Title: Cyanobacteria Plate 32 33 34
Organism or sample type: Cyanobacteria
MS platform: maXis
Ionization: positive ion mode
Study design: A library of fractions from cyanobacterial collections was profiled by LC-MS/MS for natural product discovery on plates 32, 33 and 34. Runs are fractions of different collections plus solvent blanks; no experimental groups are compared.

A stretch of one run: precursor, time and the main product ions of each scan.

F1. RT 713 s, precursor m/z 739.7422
strong (>30%): 739.7446
medium (5-30%): 117.0893 161.1161 173.1156 175.1333 389.2487 433.2789 447.2931 448.2926 482.3215 505.3307 511.8301 533.8551 549.3644 563.3818 607.3966 621.4214 665.4419 709.4673 723.4813 736.4855 737.4993

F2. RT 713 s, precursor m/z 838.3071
strong (>30%): 838.3071
medium (5-30%): 175.1308 233.1734 419.2590 491.3149 505.3313 519.3312 535.3364 607.3970 621.4044 651.4339 655.4523 695.4583 709.4646 753.4930 781.5266 801.7845 802.2762 825.5499 835.8298 835.8950 836.3311

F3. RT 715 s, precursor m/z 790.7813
strong (>30%): 790.7817
medium (5-30%): 117.0911 161.1180 447.2937 491.3171 505.3327 549.3612 563.3763 593.3854 607.4014 621.4155 651.4284 665.4456 709.4687 724.4890 767.5129 776.0253 785.2881 787.5302 788.0431 788.3018 788.5530

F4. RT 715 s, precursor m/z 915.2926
strong (>30%): 913.3054 913.6386 915.2955
medium (5-30%): 117.0919 175.1314 313.1946 389.2530 447.2959 505.3364 563.3748 607.4060 621.4140 665.4478 679.4609 723.4837 737.4985 781.5228 795.5477 839.5671 910.6210 911.3065 911.6194

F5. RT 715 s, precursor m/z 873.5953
strong (>30%): 593.2776 871.5726
medium (5-30%): 115.0775 117.0919 175.1339 233.1740 291.2205 447.2906 505.3331 533.2567 534.2546 592.2678 593.3812 594.2803 595.2863 607.4102 651.4298 679.4590 723.4874 737.5023 753.4872 795.5522

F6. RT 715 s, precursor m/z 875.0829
strong (>30%): 117.0909 593.2770 594.2780 795.5414 871.5741 872.5792
medium (5-30%): 157.1031 175.1345 233.1741 389.2551 447.2952 505.3342 533.2528 563.3710 592.2661 621.4167 665.4410 679.4610 737.4972 838.5696 853.5823 875.0811

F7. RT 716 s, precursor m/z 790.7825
strong (>30%): 790.7853
medium (5-30%): 173.1193 433.2829 491.3212 549.3638 563.3777 591.3941 607.4064 621.4160 651.4252 665.4454 709.4755 723.4887 767.5138 781.5278 785.2899 787.2768 787.5237 787.7763 788.0545 788.3059 789.0585

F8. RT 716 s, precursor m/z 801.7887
strong (>30%): 801.7906
medium (5-30%): 117.0916 175.1342 186.1238 447.2919 535.3472 549.3589 562.3718 563.3781 593.3915 607.4026 637.4069 651.4300 665.4458 709.4709 753.4941 765.0202 767.5157 799.0574 799.3100 799.5638 799.8145

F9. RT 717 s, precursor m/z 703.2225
strong (>30%): 621.4218 703.2271
medium (5-30%): 173.1159 175.1319 179.1170 183.1011 233.1747 244.1652 273.1859 389.2468 431.7830 447.2941 453.3024 505.3354 518.3533 563.3834 564.3861 568.3618 593.3963 607.4041 665.4482 679.4554

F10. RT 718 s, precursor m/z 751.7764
strong (>30%): 115.0769 117.0909 175.1336 179.1177 389.2534 447.2905 482.3145 491.3186 505.3373 549.3628 563.3781 593.3862 607.4069 621.4189 651.4327 665.4471 709.4717 723.4867 748.7640 749.2707 749.5287 751.7709

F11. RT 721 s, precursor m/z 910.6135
strong (>30%): 117.0908 157.1225 173.1185 175.1331 233.1737 371.2348 389.2488 447.2879 505.3300 506.3410 563.3750 621.4178 665.4431 679.4633 723.4837 737.4940 781.5207 795.5452 907.6312 907.9609 908.6345 910.6157

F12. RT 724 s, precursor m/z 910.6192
strong (>30%): 117.0912 157.1037 173.1171 175.1321 186.1223 233.1747 331.2103 389.2515 447.2916 505.3363 563.3778 621.4213 665.4431 679.4633 680.4652 737.5010 781.5289 795.5505 839.5742 897.6134 908.9650 910.6175

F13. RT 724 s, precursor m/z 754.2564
strong (>30%): 754.2587
medium (5-30%): 117.0895 161.1178 175.1337 447.2882 491.3205 504.3331 540.3499 549.3607 563.3753 607.4034 608.4079 621.4142 651.4307 665.4421 666.4427 709.4732 723.4861 748.7602 749.2620 751.0079 752.0276

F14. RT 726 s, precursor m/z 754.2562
strong (>30%): 754.2565
medium (5-30%): 117.0910 157.1018 161.1174 389.2505 402.2574 433.2786 447.2924 482.3113 491.3214 505.3340 549.3594 563.3746 607.4016 621.4182 651.4234 665.4434 709.4733 723.4836 748.7565 750.7510 750.9976

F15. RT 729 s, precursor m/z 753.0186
strong (>30%): 505.3356 549.3575 563.3783 607.4017 621.4193 665.4461 723.4868 748.7632 750.5070 750.7524 751.2651 753.0185
medium (5-30%): 117.0916 389.2509 491.3180 593.3890 651.4310 709.4702 737.5002 739.9957 749.0132 750.9998

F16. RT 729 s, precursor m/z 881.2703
strong (>30%): 881.2702
medium (5-30%): 117.0909 143.1054 157.1027 175.1367 233.1751 262.1984 389.2510 447.2941 505.3380 549.3699 563.3753 621.4262 679.4594 723.4954 795.5376 796.5446 863.8318 864.5817 878.6301 879.2824 879.6228

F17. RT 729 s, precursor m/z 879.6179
strong (>30%): 389.2512 447.2909 505.3342 863.8365 876.9308 879.6208
medium (5-30%): 175.1314 233.1748 313.1990 607.4020 621.4165 622.4113 737.5021 781.5355 795.5520 853.5845 864.0895 864.3256 875.0983 876.2631 876.5954 877.9529

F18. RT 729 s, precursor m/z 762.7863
strong (>30%): 115.0766 117.0922 447.2911 491.3199 505.3332 549.3628 563.3774 593.3890 607.4042 621.4207 651.4321 665.4440 666.4464 679.4647 709.4729 723.4891 737.5143 759.7641 760.0208 760.2704 760.5144 762.7787

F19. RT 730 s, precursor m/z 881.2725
strong (>30%): 881.2707
medium (5-30%): 115.0759 117.0899 143.1062 157.1030 175.1333 389.2543 505.3400 506.3412 563.3749 564.3760 607.3962 620.4001 621.4205 679.4703 737.5001 795.5472 839.5747 863.8214 864.0918 879.2885 879.6280

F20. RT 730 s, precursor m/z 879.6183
strong (>30%): 101.0607 117.0912 179.1170 213.1482 389.2527 447.2934 505.3391 563.3835 607.4044 621.4257 622.4274 679.4599 737.5072 795.5397 853.5907 863.5790 876.5946 876.9446 877.2653 877.6283 879.6138
medium (5-30%): 157.1034

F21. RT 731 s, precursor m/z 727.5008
strong (>30%): 117.0913 175.1315 233.1737 389.2507 433.2784 447.2919 491.3209 505.3348 549.3624 563.3781 607.4050 621.4188 651.4266 665.4438 666.4511 679.4601 709.4736 723.2488 723.4921 724.8803 725.4860 727.5003

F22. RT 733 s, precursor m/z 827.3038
strong (>30%): 827.3051
medium (5-30%): 143.1102 433.2767 475.8060 491.3179 549.3610 593.3862 607.4006 621.4161 651.4273 665.4443 709.4678 723.4857 767.5143 781.5281 791.0282 811.5367 824.5735 824.8303 825.0729 825.3252 825.5735

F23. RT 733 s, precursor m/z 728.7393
strong (>30%): 728.7422
medium (5-30%): 389.2512 447.2922 491.3219 505.3356 540.3520 547.3583 549.3594 563.3785 607.4047 621.4159 651.4318 665.4443 679.4627 709.4716 722.9883 723.2394 723.4858 725.2676
weak (<5%): 173.1143 726.2596 726.7603

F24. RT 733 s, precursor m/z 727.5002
strong (>30%): 175.1331 447.2935 491.3214 505.3323 563.3759 621.4202 665.4454 679.4622 722.9913 723.4886 724.4893 725.4885 727.4982
medium (5-30%): 313.1956 549.3610 607.4030 627.4270 651.4229 723.7437 724.8716 724.9840 725.2295

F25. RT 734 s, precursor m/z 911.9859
strong (>30%): 117.0915 175.1339 233.1745 389.2524 433.2814 447.2937 505.3383 563.3728 607.4004 621.4166 665.4405 679.4567 723.4860 737.5003 738.5041 781.5316 795.5411 796.5485 839.5710 853.5886 910.2878 911.9861

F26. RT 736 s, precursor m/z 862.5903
strong (>30%): 375.2416 433.2732 665.4474 723.4825 858.5779 862.5961
medium (5-30%): 161.1174 233.1744 491.3178 607.4013 613.4019 621.4102 637.4223 666.4521 679.4662 710.4694 753.5121 816.5581 827.3118 858.8250 859.8798 859.9412

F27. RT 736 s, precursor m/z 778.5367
strong (>30%): 175.1328 505.3382 563.3775 607.4035 723.4876 765.0142 765.5145 765.7577 775.2952 776.0204 776.2746 776.5237 776.7792 777.0337 778.5289
medium (5-30%): 117.0911 208.1367 511.3348 549.3629 593.3904 665.4506 709.4755

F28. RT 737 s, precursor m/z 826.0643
strong (>30%): 491.3205 504.3272 563.3732 593.3835 607.4013 651.4311 665.4475 753.5008 767.5120 826.0644
medium (5-30%): 389.2505 433.2806 477.3004 505.3332 621.4186 635.4086 637.4158 709.4702 723.4861 791.0265 791.2747 811.5378

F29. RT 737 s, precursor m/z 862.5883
strong (>30%): 117.0922 389.2480 447.2915 491.3224 549.3629 563.3727 594.3964 621.4123 651.4293 665.4468 679.4558 680.4641 709.4665 723.4842 739.4860 767.5155 781.5225 825.5600 827.3023 828.0532 860.3287 862.5936

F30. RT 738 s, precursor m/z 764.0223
strong (>30%): 389.2504 447.2962 505.3365 549.3611 607.4011 621.4146 651.4307 665.4402 679.4495 709.4691 760.5201 764.0225
medium (5-30%): 233.1736 561.3581 563.3752 593.3860 723.4904 737.5030 753.4939 759.5231 761.7578 762.0144
